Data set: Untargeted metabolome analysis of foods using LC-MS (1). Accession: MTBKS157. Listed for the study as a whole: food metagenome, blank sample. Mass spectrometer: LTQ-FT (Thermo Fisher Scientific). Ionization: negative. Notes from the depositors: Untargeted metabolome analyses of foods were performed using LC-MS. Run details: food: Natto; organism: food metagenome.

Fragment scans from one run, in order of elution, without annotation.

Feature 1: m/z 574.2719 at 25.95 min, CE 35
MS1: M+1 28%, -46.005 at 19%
strong (>30%): 555.4653 556.4258
medium (5-30%): 441.3074 529.3239 530.3469
weak (<5%): 339.2483 444.4758 512.3126 538.3259 544.3975

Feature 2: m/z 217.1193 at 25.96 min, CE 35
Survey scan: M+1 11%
strong (>30%): 187.1347 188.1145
medium (5-30%): 87.9160
weak (<5%): 200.1488

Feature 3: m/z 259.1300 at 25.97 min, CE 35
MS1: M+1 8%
strong (>30%): 241.1127
medium (5-30%): 127.9635 129.9907

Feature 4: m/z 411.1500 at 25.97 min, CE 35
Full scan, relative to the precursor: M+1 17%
strong (>30%): 249.2579 267.1167
medium (5-30%): 124.9239 136.9630 142.8339 210.2171 225.0172 261.1933 264.2771 309.0285 348.2837 367.0119 381.3844 383.0683 392.2594 396.0182
weak (<5%): 183.8927 215.0402 231.0667 278.2133 297.0265 366.1710 393.3050

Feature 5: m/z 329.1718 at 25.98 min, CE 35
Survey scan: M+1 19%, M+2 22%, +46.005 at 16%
strong (>30%): 127.9182 311.1215
medium (5-30%): 130.0618 198.1595 199.1451 200.1850 212.0669 240.2543 243.2251 256.2435 267.3005 284.1924 285.2383 312.2191
weak (<5%): 154.0487 180.0621 182.1838 205.2381 223.2278

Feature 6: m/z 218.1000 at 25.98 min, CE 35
strong (>30%): 187.0695 188.0733
medium (5-30%): 87.9702

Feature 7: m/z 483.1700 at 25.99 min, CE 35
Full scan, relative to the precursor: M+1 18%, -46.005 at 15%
strong (>30%): 435.2848 465.3088
medium (5-30%): 267.2061 291.1461 360.2054 378.1747 405.1899 438.2410 439.2391 447.2124 453.3210
weak (<5%): 215.1749 232.1678 237.0681 272.0862 284.1765 306.0859 330.1472 336.2394 348.1392 417.3750

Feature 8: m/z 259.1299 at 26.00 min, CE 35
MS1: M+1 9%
strong (>30%): 241.0993
medium (5-30%): 127.9696 130.0811

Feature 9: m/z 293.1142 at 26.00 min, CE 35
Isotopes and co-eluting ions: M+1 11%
strong (>30%): 275.1264
medium (5-30%): 128.0313 164.0298 249.2799

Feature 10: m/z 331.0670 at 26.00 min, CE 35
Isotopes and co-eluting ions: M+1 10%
strong (>30%): 167.9518 286.1982 300.2285 312.1793 313.1792
medium (5-30%): 124.9402 127.9629 166.8872 168.9569 181.0674 200.0553 211.1347 229.2214 241.1860 243.2651 268.2651 287.2825 301.2020
weak (<5%): 130.0046 199.1698 201.1182 223.0434

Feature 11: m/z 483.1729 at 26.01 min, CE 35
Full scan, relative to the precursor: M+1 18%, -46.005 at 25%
strong (>30%): 435.2243 453.2409 465.2164
medium (5-30%): 237.1328 267.1769 291.1412 336.2544 360.2006 378.2823 405.2918 417.2896 438.2962 439.3992 447.1773
weak (<5%): 232.0356 233.1730 254.1209 272.0541 368.3284

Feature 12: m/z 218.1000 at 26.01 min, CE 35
strong (>30%): 187.0751 188.0347
medium (5-30%): 87.8856

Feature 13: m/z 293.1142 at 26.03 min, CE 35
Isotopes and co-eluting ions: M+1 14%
strong (>30%): 275.0892
medium (5-30%): 128.0205 164.0150 249.1730

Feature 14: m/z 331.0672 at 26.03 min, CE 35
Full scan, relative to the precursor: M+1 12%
strong (>30%): 168.0055 286.2098 300.2014 312.2425 313.1390
medium (5-30%): 124.9205 127.9418 149.9167 167.0367 169.0216 181.0651 200.0390 211.0982 241.1239 243.2286 268.1910 287.1619 301.2043
weak (<5%): 128.9806 130.0676 198.1661 223.0505 229.2485

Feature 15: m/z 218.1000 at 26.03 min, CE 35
strong (>30%): 187.0664
medium (5-30%): 88.0095 188.0501

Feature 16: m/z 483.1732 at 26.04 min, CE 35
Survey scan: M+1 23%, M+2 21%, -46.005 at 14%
strong (>30%): 435.2280 453.3612 465.2363
medium (5-30%): 232.0907 237.1691 267.1175 272.1883 291.1187 330.2056 336.1750 360.1783 378.1161 405.2966 417.2588 447.2613
weak (<5%): 348.2719 438.4481 439.3806

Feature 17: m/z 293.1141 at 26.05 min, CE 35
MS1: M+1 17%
strong (>30%): 275.1104
medium (5-30%): 128.0207 164.0477 249.1309

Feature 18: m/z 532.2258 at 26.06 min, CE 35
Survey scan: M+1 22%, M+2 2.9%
strong (>30%): 514.3050
medium (5-30%): 515.2518

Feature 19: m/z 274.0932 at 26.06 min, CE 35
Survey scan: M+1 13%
strong (>30%): 88.9936 202.0752 232.1266 244.2185
medium (5-30%): 130.0407 142.0510 154.0948 166.0086 184.0665 200.1714 230.1971 256.1985
weak (<5%): 99.8853 143.0194 229.1515

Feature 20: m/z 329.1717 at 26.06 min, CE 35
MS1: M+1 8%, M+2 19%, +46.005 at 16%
strong (>30%): 128.0464 285.1615 311.1768
medium (5-30%): 130.0505 198.0592 200.1090 212.1024 240.1655 243.2836 256.2781 267.2449 284.1823 312.2888
weak (<5%): 179.9232 201.1665 205.1714 209.0952 223.2054

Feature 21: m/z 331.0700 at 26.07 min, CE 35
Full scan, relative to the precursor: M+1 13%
strong (>30%): 167.9297 286.2115 300.2048 312.1466 313.1227
medium (5-30%): 125.0069 127.8991 167.0357 168.9846 181.0888 200.0684 241.1454 243.1655 287.2593 301.3041
weak (<5%): 150.0091 201.1156 222.9655 229.2001 314.2131

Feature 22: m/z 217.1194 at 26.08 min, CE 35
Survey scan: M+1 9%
strong (>30%): 187.0524

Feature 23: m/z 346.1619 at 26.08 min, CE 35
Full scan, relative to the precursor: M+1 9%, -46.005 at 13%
strong (>30%): 328.1436
medium (5-30%): 127.9723 215.1058 223.1691 241.1920 298.1531 301.1972 302.2570 310.2885
weak (<5%): 103.9567 185.0368 315.2491

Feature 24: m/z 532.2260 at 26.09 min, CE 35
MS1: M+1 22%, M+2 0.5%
strong (>30%): 514.3030
medium (5-30%): 515.2459

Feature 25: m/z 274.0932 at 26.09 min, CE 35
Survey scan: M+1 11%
strong (>30%): 88.9343 232.0808
medium (5-30%): 129.9924 141.9462 153.9668 166.0860 184.1143 200.1230 202.0413 230.1193 244.2322 256.1477
weak (<5%): 99.9824

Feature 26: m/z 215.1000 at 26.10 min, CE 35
strong (>30%): 197.0500
medium (5-30%): 126.9476
weak (<5%): 171.1411

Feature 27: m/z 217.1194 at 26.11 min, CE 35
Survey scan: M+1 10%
strong (>30%): 187.0819

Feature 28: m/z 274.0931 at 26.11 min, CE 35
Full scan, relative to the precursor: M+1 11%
strong (>30%): 88.9620 232.0712
medium (5-30%): 142.0441 154.0405 166.0106 184.1169 200.1589 202.1507 230.1559 244.2111 256.1057
weak (<5%): 130.0404

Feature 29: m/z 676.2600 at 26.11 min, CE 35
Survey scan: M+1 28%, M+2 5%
strong (>30%): 632.2575 658.3388
medium (5-30%): 614.2865 615.3138 657.5417 659.2394
weak (<5%): 382.2143

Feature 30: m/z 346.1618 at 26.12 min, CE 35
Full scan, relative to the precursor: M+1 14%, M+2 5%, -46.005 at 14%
strong (>30%): 328.1960
medium (5-30%): 128.0138 215.0915 241.1863 298.3169 301.2186 302.1908 310.1700 315.3518
weak (<5%): 223.1710

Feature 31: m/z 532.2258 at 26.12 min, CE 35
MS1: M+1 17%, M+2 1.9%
strong (>30%): 514.3454
weak (<5%): 515.2664

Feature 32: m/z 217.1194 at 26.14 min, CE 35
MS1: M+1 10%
strong (>30%): 187.0547

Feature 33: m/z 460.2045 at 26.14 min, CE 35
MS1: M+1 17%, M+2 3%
strong (>30%): 442.1438
medium (5-30%): 415.3650
weak (<5%): 425.3830

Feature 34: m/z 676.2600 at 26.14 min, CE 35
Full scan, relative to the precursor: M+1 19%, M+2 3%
strong (>30%): 632.2557 658.3392
medium (5-30%): 614.3251 615.3132 657.4713 659.2513
weak (<5%): 382.2826 613.6260

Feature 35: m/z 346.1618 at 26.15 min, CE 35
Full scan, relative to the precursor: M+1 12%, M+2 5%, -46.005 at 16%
strong (>30%): 328.2232
medium (5-30%): 128.0254 215.0543 223.0812 241.1564 298.1465 301.1616 302.2313 310.1197 315.1797
weak (<5%): 104.0506 185.0509

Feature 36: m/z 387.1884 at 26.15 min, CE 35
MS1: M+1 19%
strong (>30%): 369.1994
medium (5-30%): 128.0222 144.8994 238.1690 241.1935 256.0537 258.1560 343.3251 357.2835
weak (<5%): 300.1803 342.1743

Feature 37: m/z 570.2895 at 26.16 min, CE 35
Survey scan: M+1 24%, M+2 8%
strong (>30%): 540.3745
medium (5-30%): 394.2820 454.3549 522.3385 551.4968 552.3814
weak (<5%): 525.3513 526.3774

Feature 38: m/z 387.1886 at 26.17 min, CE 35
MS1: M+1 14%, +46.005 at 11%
strong (>30%): 369.3661
medium (5-30%): 128.0206 144.9090 238.1725 241.1828 256.0569 258.1579 343.1859 357.3481 368.7517
weak (<5%): 342.3577 356.3368

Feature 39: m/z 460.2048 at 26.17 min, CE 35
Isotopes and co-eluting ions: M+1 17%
strong (>30%): 442.2189
medium (5-30%): 330.2553 415.3275 416.2661 441.3944
weak (<5%): 412.2944 425.2819 429.3360

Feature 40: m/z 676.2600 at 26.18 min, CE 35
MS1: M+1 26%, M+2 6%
strong (>30%): 632.3094 658.3003
medium (5-30%): 614.3168 615.3130 631.6384 657.3262 659.3677
weak (<5%): 382.1415

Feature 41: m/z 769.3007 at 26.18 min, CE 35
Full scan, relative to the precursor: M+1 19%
strong (>30%): 751.3264
medium (5-30%): 707.3292 725.4134 750.5329

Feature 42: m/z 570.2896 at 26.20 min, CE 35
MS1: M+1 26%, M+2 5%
strong (>30%): 540.3774
medium (5-30%): 394.2403 454.3930 522.3458 552.4133
weak (<5%): 526.3438 551.3946

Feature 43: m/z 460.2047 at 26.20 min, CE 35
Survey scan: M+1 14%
strong (>30%): 415.2917 441.2447 442.2381
medium (5-30%): 330.2866 416.3867 429.3418
weak (<5%): 257.1889 312.1558 344.2699 371.2282 372.3482 425.3055

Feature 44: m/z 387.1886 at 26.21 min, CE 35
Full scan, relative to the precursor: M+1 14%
strong (>30%): 369.2184
medium (5-30%): 128.0053 238.1662 241.1520 256.1810 258.1901 343.2424 357.3663
weak (<5%): 145.0854 300.2501 342.2687

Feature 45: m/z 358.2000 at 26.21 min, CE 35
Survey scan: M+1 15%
strong (>30%): 314.3242
medium (5-30%): 114.9048 144.9392 151.9021 211.1900 229.2426 242.2172 243.2202 257.2342 339.3032 340.2502
weak (<5%): 126.8676 127.9990 167.0406 224.2454

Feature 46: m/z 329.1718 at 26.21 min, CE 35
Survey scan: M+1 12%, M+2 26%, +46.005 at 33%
strong (>30%): 127.9844 311.1689
medium (5-30%): 130.1266 154.0899 198.1478 199.1863 200.2535 212.0843 223.2198 240.1628 243.1430 244.1948 256.2605 267.1619 284.1654 285.1752 312.1985
weak (<5%): 180.1485 182.0328 209.0976 257.2186

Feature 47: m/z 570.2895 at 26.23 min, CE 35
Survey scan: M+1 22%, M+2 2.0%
strong (>30%): 540.3661
medium (5-30%): 394.2733 522.3167 552.3134
weak (<5%): 454.3993 526.3882

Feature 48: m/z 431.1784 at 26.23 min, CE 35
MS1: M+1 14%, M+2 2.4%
strong (>30%): 413.2348
medium (5-30%): 282.1906 300.1393 386.3133 395.2775 400.3240 412.3951

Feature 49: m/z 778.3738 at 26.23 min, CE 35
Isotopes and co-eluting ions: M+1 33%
strong (>30%): 734.3758 760.4939
medium (5-30%): 585.3486 628.8408 629.5174 647.4835 673.4337 690.3549 691.4878 704.5275 716.4325 748.4249 759.8121
weak (<5%): 646.7017 660.4641

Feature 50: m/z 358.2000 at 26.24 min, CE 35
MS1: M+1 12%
strong (>30%): 314.2566
medium (5-30%): 152.0721 211.2319 229.1516 242.1739 243.1913 257.1562 339.2115 340.1993
weak (<5%): 128.0737 145.0440

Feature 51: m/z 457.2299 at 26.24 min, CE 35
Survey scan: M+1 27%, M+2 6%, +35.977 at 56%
strong (>30%): 412.3195 413.2896
medium (5-30%): 342.3032 438.2834 439.3854
weak (<5%): 284.2069 395.3419
